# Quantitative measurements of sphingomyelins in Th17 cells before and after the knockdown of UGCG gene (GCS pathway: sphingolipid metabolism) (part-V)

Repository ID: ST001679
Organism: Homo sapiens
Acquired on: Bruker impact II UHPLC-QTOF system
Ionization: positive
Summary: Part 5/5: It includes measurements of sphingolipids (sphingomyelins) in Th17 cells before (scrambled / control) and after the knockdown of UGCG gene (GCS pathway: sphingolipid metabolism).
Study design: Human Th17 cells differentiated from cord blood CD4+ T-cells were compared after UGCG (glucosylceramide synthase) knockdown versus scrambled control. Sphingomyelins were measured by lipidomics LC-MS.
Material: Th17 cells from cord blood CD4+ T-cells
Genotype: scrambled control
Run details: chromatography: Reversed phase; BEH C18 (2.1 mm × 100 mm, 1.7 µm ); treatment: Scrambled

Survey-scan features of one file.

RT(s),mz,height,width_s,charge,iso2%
206,760.573,4.9e3,5,1,12
206,738.524,3.8e3,6,-,-
206,372.270,3.7e3,5,1,-
206,440.310,3.6e3,4,1,-
206,1066.772,3.4e3,4,1,37
206,464.310,2.5e3,4,1,-
206,672.416,1.2e3,9,1,-
206,260.238,9.4e2,5,-,-
206,598.485,8.8e2,4,-,-
207,295.297,3.1e3,4,1,-
207,311.292,2.3e3,4,-,-
207,430.177,2.3e3,9,-,-
207,775.445,1.4e3,6,-,-
207,436.244,1.3e3,5,-,-
207,330.225,8.9e2,6,-,-
207,346.058,8.8e2,11,-,-
207,406.350,8.1e2,5,-,-
207,330.158,7.9e2,10,-,-
207,1065.773,7.8e2,4,-,-
207,255.229,1.8e3,12,-,-
207,475.425,1.0e3,5,-,-
207,688.391,7.9e2,12,-,-
208,399.391,5.6e3,5,1,-
208,428.237,5.2e3,10,-,-
208,694.461,4.2e3,5,1,14
208,413.265,3.0e3,7,-,-
208,676.451,1.5e3,9,-,-
208,511.145,1.1e3,10,-,-
208,379.773,8.6e2,5,-,-
208,468.290,1.7e3,8,-,-
208,646.406,1.7e3,9,1,-
208,484.263,1.5e3,9,-,-
208,432.177,1.3e3,8,-,-
208,496.343,9.2e2,4,-,-
208,537.145,9.1e2,4,-,-
208,270.241,8.3e2,5,-,-
209,353.338,5.6e3,6,1,-
209,554.172,3.5e3,5,1,36
209,355.067,2.9e3,4,1,21
209,655.500,1.9e3,10,1,-
209,554.459,1.7e3,5,1,-
209,519.135,1.3e3,4,-,-
209,375.320,1.2e3,5,-,-
209,391.290,1.2e3,5,-,-
209,335.290,9.1e2,5,-,-
209,402.282,8.8e2,5,-,-
209,414.355,2.4e3,5,1,-
209,575.101,1.8e3,4,1,48
209,458.380,1.2e3,5,1,-
209,418.277,1.1e3,4,1,-
209,568.398,9.2e2,4,-,-
209,436.336,8.8e2,4,-,-
210,458.269,1.2e3,5,1,-
210,300.287,1.1e3,4,-,-
210,693.476,8.3e2,5,-,-
210,371.360,3.1e3,5,1,-
210,474.244,1.0e3,5,-,-
210,553.722,9.1e2,4,3,-
210,596.432,8.0e2,4,-,-
210,327.226,7.6e2,7,-,-
210,843.579,7.5e2,4,-,-
211,488.280,2.4e3,4,1,20
211,406.241,2.1e3,5,1,-
211,449.222,1.8e3,9,-,-
211,291.053,1.3e3,9,-,-
211,451.221,1.1e3,6,-,-
211,392.290,1.1e3,5,-,-
211,376.317,8.4e2,4,-,-
211,518.365,2.6e3,4,1,-
211,504.254,2.1e3,4,1,-
211,539.295,1.9e3,5,1,-
211,523.320,1.6e3,4,1,-
211,638.399,1.2e3,5,1,-
211,552.407,1.1e3,4,-,-
211,730.492,8.2e2,9,2,-
212,370.329,2.4e3,4,1,-
212,386.377,1.9e3,9,1,-
212,799.554,1.2e3,5,-,-
212,408.286,9.1e2,6,-,-
212,393.313,8.4e2,6,-,-
212,842.577,7.9e2,5,-,-
212,524.448,7.7e2,3,-,-
212,539.047,7.6e2,5,3,-
212,392.310,1.5e3,6,-,-
212,708.479,1.2e3,9,1,-
212,443.273,1.1e3,6,-,-
212,636.455,1.0e3,6,1,-
213,510.433,2.2e3,4,1,-
213,798.551,1.1e3,5,-,-
213,777.541,1.1e3,5,2,-
213,437.108,8.6e2,4,-,-
213,509.696,8.5e2,5,3,-
213,455.288,2.1e3,4,1,-
213,449.368,1.9e3,5,1,-
213,755.529,1.9e3,4,2,-
213,612.501,1.5e3,5,1,-
213,427.300,1.1e3,5,1,-
213,400.375,9.8e2,4,-,-
213,387.210,8.6e2,4,-,-
214,465.342,4.3e3,5,1,13
